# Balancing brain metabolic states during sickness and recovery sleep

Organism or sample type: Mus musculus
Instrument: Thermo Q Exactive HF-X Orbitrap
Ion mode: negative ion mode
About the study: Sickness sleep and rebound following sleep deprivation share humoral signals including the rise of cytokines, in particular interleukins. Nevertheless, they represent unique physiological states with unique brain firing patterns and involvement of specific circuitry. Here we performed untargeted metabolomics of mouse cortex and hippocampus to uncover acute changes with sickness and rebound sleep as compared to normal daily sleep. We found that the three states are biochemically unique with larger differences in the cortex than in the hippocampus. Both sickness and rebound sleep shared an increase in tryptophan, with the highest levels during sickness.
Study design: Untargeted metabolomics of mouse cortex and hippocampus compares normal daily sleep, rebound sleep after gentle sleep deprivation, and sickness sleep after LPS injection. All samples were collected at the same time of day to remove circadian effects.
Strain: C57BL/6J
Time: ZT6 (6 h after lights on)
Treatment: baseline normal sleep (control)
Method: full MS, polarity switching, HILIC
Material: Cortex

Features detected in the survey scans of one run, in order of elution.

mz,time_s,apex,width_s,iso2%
107.4649,653,6.1e5,17,-
76.9796,653,5.8e5,7,-
87.4762,654,3.3e6,11,-
790.8315,654,2.2e6,31,-
175.6325,654,1.7e6,9,-
550.8424,654,1.3e6,12,-
156.9359,654,1.1e6,10,-
156.9571,654,1.0e6,11,-
238.9221,654,5.4e5,18,-
374.8783,655,4.4e6,20,-
186.9354,655,4.1e6,16,-
350.9332,655,3.9e6,12,-
174.9491,655,3.1e6,6,-
174.9427,655,2.9e6,17,-
174.9466,655,2.8e6,11,-
350.9744,655,2.6e6,13,-
174.9653,655,2.5e6,10,-
174.9136,655,2.1e6,9,-
156.9512,655,1.7e6,21,-
350.9367,655,1.5e6,10,-
78.9646,655,9.5e5,9,-
156.9344,655,9.1e5,19,-
156.9529,655,8.9e5,8,-
156.9372,655,8.6e5,9,-
286.8965,655,7.7e5,11,-
724.8179,655,5.7e5,16,-
106.9645,656,3.1e6,12,-
174.9676,656,2.7e6,12,-
156.9628,656,2.6e6,13,-
78.9568,656,8.7e5,12,-
156.9554,656,7.6e5,12,-
196.9148,656,7.4e5,18,-
406.8400,656,7.3e5,16,-
332.9102,656,5.4e5,10,-
156.9098,656,4.9e5,18,-
174.9984,657,2.0e6,12,-
350.9706,657,2.0e6,13,-
132.0300,657,6.4e5,8,-
156.9499,658,4.4e6,19,-
86.9681,661,1.7e6,10,-
174.9706,662,2.2e6,14,-
84.0090,662,2.0e6,53,-
143.1076,663,3.4e6,31,-
88.9879,663,1.4e6,10,-
112.9854,663,6.5e5,48,-
107.9633,663,4.8e5,7,-
112.0402,663,4.4e5,25,-
386.8574,663,4.2e5,7,-
115.0034,663,4.0e5,16,-
139.0229,663,3.4e5,8,-
234.9355,664,8.1e5,16,-
156.9570,664,4.7e5,11,-
96.9599,665,4.7e6,6,-
173.0091,666,3.0e6,8,-
129.0191,666,1.3e6,10,-
174.9173,666,6.2e5,16,-
101.0607,667,4.3e6,31,-
93.0344,667,4.1e6,23,-
314.9346,667,4.5e5,8,-
350.9368,667,4.0e5,27,-
342.9387,668,6.6e5,7,-
879.8145,668,3.9e5,18,-
143.1075,671,3.3e6,13,-
448.8879,672,2.1e6,12,-
196.9231,672,4.5e5,6,-
68.2318,672,4.0e5,13,-
254.9133,672,3.6e5,12,-
194.9272,673,4.2e6,9,-
93.0344,673,4.0e6,10,-
98.9558,673,1.0e6,8,-
122.0327,673,3.8e5,26,-
174.9184,673,3.4e5,10,-
482.9608,673,3.4e5,9,-
157.1232,674,4.7e6,29,-
101.0606,674,4.4e6,20,-
219.1752,674,3.8e6,76,-
132.0300,674,4.7e5,109,-
791.8337,674,3.6e5,11,-
275.0172,675,9.6e5,9,-
450.9811,676,6.1e5,9,-
80.9746,676,5.5e5,128,-
129.0919,677,2.3e6,33,-
350.9085,677,7.9e5,21,-
115.0763,679,4.4e6,19,-
442.0167,679,1.7e6,10,-
890.7871,680,3.7e5,22,-
157.1231,681,4.5e6,9,-
78.9585,681,1.1e6,8,-
352.8995,681,8.5e5,49,-
234.9357,683,7.8e5,79,-
216.9251,683,5.8e5,50,-
93.0344,684,4.0e6,25,-
366.9832,685,2.0e6,10,-
87.0086,685,6.5e5,11,-
191.0246,686,8.0e5,10,-
190.9991,686,7.1e5,8,-
191.0417,686,6.5e5,10,-
191.0132,686,4.7e5,8,-
174.9359,687,1.4e6,8,-
191.0149,687,7.2e5,9,-
191.0403,687,7.0e5,12,-
147.0297,687,5.1e5,15,-
113.0243,687,3.9e5,133,-
157.1231,689,4.1e6,6,-
173.0091,689,3.7e5,11,-
168.9906,690,2.3e6,4,-
394.8367,690,4.9e5,25,-
138.0195,692,3.6e6,10,-
205.0350,692,1.6e6,3,-
196.9148,692,5.7e5,19,-
326.8450,692,3.5e5,10,-
168.9907,693,3.2e6,6,-
514.9524,693,1.6e6,9,-
305.8751,693,7.9e5,10,-
612.7581,693,3.8e5,9,-
115.0763,694,3.8e6,7,-
205.0351,694,3.2e6,6,-
690.9169,694,5.4e5,8,-
314.8994,696,3.7e6,9,-
174.9756,696,3.0e6,11,-
350.9079,698,6.5e5,34,-
254.9228,698,4.3e5,36,-
121.0293,699,4.1e6,21,-
143.1075,699,3.4e6,19,-
135.9449,699,3.9e5,59,-
101.0606,700,4.1e6,44,-
174.9519,700,3.0e6,8,-
214.9365,700,2.9e6,25,-
174.9373,700,2.8e6,6,-
174.9660,701,5.4e5,12,-
93.0345,702,3.5e6,8,-
174.9528,702,2.8e6,20,-
230.5295,702,1.5e6,9,-
350.9081,702,6.7e5,87,-
368.9990,702,3.4e5,8,-
462.0668,703,9.4e5,8,-
117.0192,703,5.4e5,94,-
403.8317,704,3.8e5,4,-
174.9368,705,2.2e6,6,-
174.9435,706,6.1e5,16,-
174.9706,706,6.1e5,13,-
528.8638,706,4.3e5,85,-
96.9695,708,3.2e6,11,-
174.9378,708,2.5e6,7,-
176.9356,708,2.2e6,85,-
89.0243,708,1.2e6,112,-
156.9298,708,7.6e5,7,-
256.9021,709,4.6e6,22,-
93.0344,709,4.0e6,8,-
332.9099,709,1.3e6,107,-
432.8659,709,1.2e6,21,-
296.8819,709,8.4e5,17,-
156.9502,709,6.0e5,6,-
147.9374,709,3.7e5,12,-
129.0919,710,2.4e6,7,-
354.8791,710,4.6e5,39,-
96.9695,711,3.0e6,20,-
115.0763,712,4.6e6,7,-
174.9519,712,2.9e6,12,-
174.9748,712,2.4e6,7,-
156.9617,712,7.0e5,11,-
138.9354,712,3.6e5,38,-
73.0294,713,2.0e6,80,-
121.0293,714,4.0e6,6,-
138.0195,714,3.8e6,18,-
176.9606,714,3.7e6,7,-
156.9423,714,6.5e5,13,-
174.9989,715,3.6e5,9,-
138.0195,717,3.3e6,11,-
156.9296,717,6.3e5,11,-
87.0451,718,2.6e6,6,-
93.0344,719,4.1e6,12,-
219.1753,719,3.5e6,10,-
168.9907,719,1.5e6,8,-
514.9525,719,7.1e5,10,-
121.0293,720,4.1e6,4,-
138.0195,720,3.8e6,6,-
176.9606,720,3.7e6,4,-
338.9885,720,2.9e6,9,-
129.0192,720,1.0e6,10,-
173.0091,720,4.8e5,8,-
143.1076,721,3.4e6,6,-
174.9612,721,2.1e6,36,-
156.9306,721,7.2e5,8,-
214.9365,722,2.1e6,47,-
158.9251,723,9.0e5,48,-
334.8893,723,5.4e5,38,-
121.0293,724,3.9e6,8,-
237.0073,724,7.1e5,9,-
174.9423,724,4.8e5,6,-
157.1232,726,4.4e6,7,-
174.9752,726,2.3e6,15,-
156.9616,726,6.7e5,12,-
350.9736,726,3.9e5,15,-
174.9528,727,2.1e6,11,-
84.0090,727,2.0e6,40,-
115.0763,728,4.6e6,21,-
174.9522,728,2.1e6,24,-
112.0515,728,1.7e6,8,-
174.9372,730,2.0e6,8,-
236.9123,731,1.1e6,10,-
96.9695,732,2.9e6,16,-
84.0090,732,1.8e6,12,-
350.8674,732,3.6e5,17,-
174.9150,732,3.5e5,24,-
174.9383,733,2.0e6,11,-
156.9500,733,5.7e5,36,-
350.9327,733,5.4e5,38,-
174.9693,733,4.2e5,25,-
115.0763,735,4.5e6,4,-
101.0607,735,4.1e6,8,-
129.0919,735,2.6e6,43,-
87.0450,736,3.1e6,11,-
157.1232,737,4.5e6,19,-
275.8817,737,1.7e6,116,-
534.8703,737,4.4e5,83,-
93.0345,738,4.0e6,22,-
276.8800,738,4.1e5,102,-
219.1752,739,3.5e6,18,-
157.1232,741,4.5e6,7,-
101.0607,741,4.0e6,12,-
196.8947,741,5.2e5,48,-
143.1076,742,3.4e6,17,-
87.0450,742,3.3e6,6,-
174.9527,742,2.2e6,4,-
174.9753,742,1.9e6,22,-
350.9102,742,6.0e5,28,-
156.9617,742,5.9e5,30,-
93.0345,743,4.0e6,8,-
272.8874,743,7.3e5,128,-
350.9732,743,3.5e5,63,-
512.8323,745,8.1e5,19,-
112.0515,746,1.8e6,18,-
256.8713,746,7.2e5,178,-
138.0195,747,3.5e6,15,-
96.9695,747,2.7e6,9,-
336.8685,747,2.6e6,17,-
84.0090,747,1.9e6,9,-
178.9151,747,9.2e5,15,-
96.9600,747,6.1e5,50,-
174.9522,748,2.3e6,21,-
116.9284,748,8.4e5,75,-
358.8378,748,5.9e5,15,-
889.8028,749,3.4e5,107,-
174.9369,750,1.5e6,17,-
93.0344,751,4.2e6,10,-
87.0450,752,3.2e6,12,-
219.1753,754,3.7e6,15,-
138.0195,754,3.6e6,13,-
174.9609,754,1.8e6,39,-
174.9754,754,1.4e6,4,-
156.9496,754,4.9e5,29,-
350.9332,754,4.9e5,79,-
96.9695,756,2.7e6,13,-
101.0606,757,4.2e6,20,-
121.0293,758,4.2e6,15,-
84.0090,758,1.7e6,16,-
93.0344,760,3.5e6,7,-
134.0470,760,1.5e6,18,-
174.9519,761,1.8e6,21,-
496.0262,761,9.2e5,9,-
129.0556,761,4.9e5,239,-
157.1231,763,4.6e6,13,-
176.9605,763,3.1e6,15,-
112.0515,763,2.0e6,11,-
174.9374,763,1.7e6,19,-
320.0620,763,9.9e5,8,-
93.0344,765,3.9e6,11,-
143.1077,765,2.9e6,6,-
165.0407,765,4.6e5,79,-
174.9697,766,4.0e5,20,-
96.9694,768,2.9e6,4,-
214.9365,768,1.8e6,16,-
237.9075,768,7.5e5,9,-
84.0090,769,1.8e6,7,-
121.0294,770,3.7e6,7,-
121.0293,773,4.0e6,9,-
101.0606,773,3.8e6,9,-
138.0195,773,3.7e6,24,-
96.9695,773,2.7e6,12,-
157.1232,774,4.7e6,9,-
93.0344,775,4.2e6,8,-
174.9524,776,1.9e6,28,-
112.0515,776,1.8e6,12,-
73.0294,776,1.8e6,10,-
156.9425,776,5.5e5,30,-
174.9527,777,1.8e6,18,-
350.9100,777,5.5e5,10,-
101.0607,778,4.0e6,7,-
171.1390,778,1.7e6,157,-
112.9371,778,1.0e6,12,-
288.9010,778,4.2e5,11,-
143.1076,779,3.3e6,13,-
87.0450,779,3.1e6,10,-
176.9606,779,2.8e6,9,-
129.0920,779,2.7e6,17,-
84.0090,779,1.6e6,15,-
102.0559,779,8.8e5,520,-
115.0764,780,4.4e6,8,-
219.1752,780,3.8e6,28,-
174.9437,782,3.6e5,22,-
94.9901,784,3.8e6,7,-
96.9696,784,2.5e6,10,-
174.9523,784,1.9e6,20,-
174.9398,784,5.7e5,3,-
350.9099,784,5.1e5,7,-
726.7946,785,2.3e6,119,-
317.8738,785,1.3e6,9,-
174.9610,786,1.5e6,69,-
174.9636,786,5.7e5,25,-
219.1753,788,3.7e6,11,-
115.0763,789,4.6e6,12,-
121.0294,789,4.2e6,8,-
101.0607,789,4.1e6,13,-
87.0450,789,3.1e6,11,-
129.0920,789,2.7e6,12,-
174.9757,789,1.5e6,20,-
166.9936,789,1.4e6,7,-
902.7581,789,3.5e5,79,-
93.0345,791,4.3e6,24,-
134.0471,791,1.5e6,7,-
156.9496,791,4.2e5,19,-
143.1076,793,3.3e6,7,-
174.9525,793,1.7e6,17,-
156.9626,793,3.4e5,6,-
138.0195,794,3.9e6,18,-
80.9746,794,4.4e5,169,-
174.9729,794,3.8e5,8,-
166.9935,795,1.4e6,7,-
358.9063,795,7.1e5,250,-
156.9302,795,4.6e5,18,-
174.9376,796,1.4e6,13,-
101.0607,797,4.0e6,12,-
166.9935,800,1.2e6,9,-
121.0293,801,4.3e6,13,-
174.9743,801,1.2e6,8,-
143.1076,802,3.2e6,12,-
176.9606,802,2.5e6,12,-
112.0515,802,1.9e6,20,-
94.9902,803,4.0e6,11,-
87.0450,803,3.2e6,17,-
116.9284,803,7.9e5,82,-
156.9614,803,4.3e5,9,-
115.0763,804,4.3e6,8,-
174.9757,804,1.3e6,8,-
156.9497,804,3.9e5,27,-
84.0090,805,1.6e6,4,-
179.0559,805,9.7e5,62,-
174.9384,806,1.2e6,7,-
94.9904,807,3.3e6,6,2
115.0763,809,4.4e6,7,-
138.0195,809,3.6e6,12,-
96.9695,809,2.7e6,35,-
73.0294,809,1.9e6,17,-
174.0408,809,1.9e6,29,-
121.0293,810,4.1e6,9,-
93.0345,810,4.1e6,10,-
101.0607,810,4.1e6,11,-
143.1076,810,3.3e6,7,-
87.0450,810,3.2e6,22,-
166.9936,810,1.4e6,31,-
238.8912,810,7.5e5,8,-
145.0981,810,6.8e5,11,-
863.8845,810,4.1e5,12,-
156.9300,810,3.9e5,12,-
775.9022,810,3.4e5,13,-
89.0243,811,1.1e6,21,-
129.0920,813,2.4e6,28,-
171.1390,813,1.6e6,4,-
156.9499,813,4.4e5,18,-
176.9606,814,2.2e6,9,-
214.9365,814,1.4e6,21,-
156.9616,814,3.7e5,12,-
115.0763,815,4.5e6,22,-
84.0090,815,1.9e6,26,-
174.9521,815,1.6e6,29,-
174.9747,815,1.3e6,9,-
143.1076,816,3.2e6,9,-
134.0471,816,1.5e6,58,-
118.9420,819,4.3e6,4,-
174.9528,819,1.3e6,16,-
112.0515,820,1.9e6,11,-
238.8836,820,5.8e5,11,-
93.0345,821,4.1e6,21,-
138.0195,822,3.7e6,19,-
414.8555,822,1.3e6,11,-
478.7906,822,7.0e5,8,-
512.8323,822,5.7e5,12,-
78.9590,823,4.6e6,7,-
101.0607,823,4.1e6,4,-
174.9378,823,1.1e6,17,-
132.0301,823,3.9e5,136,-
219.1753,824,3.5e6,15,-
198.9083,824,6.6e5,6,-
174.9741,825,7.7e5,6,-
121.0294,827,4.0e6,6,-
398.8241,827,3.7e6,10,-
176.9606,827,2.1e6,8,-
209.8932,827,4.2e5,7,-
101.0607,828,4.1e6,6,-
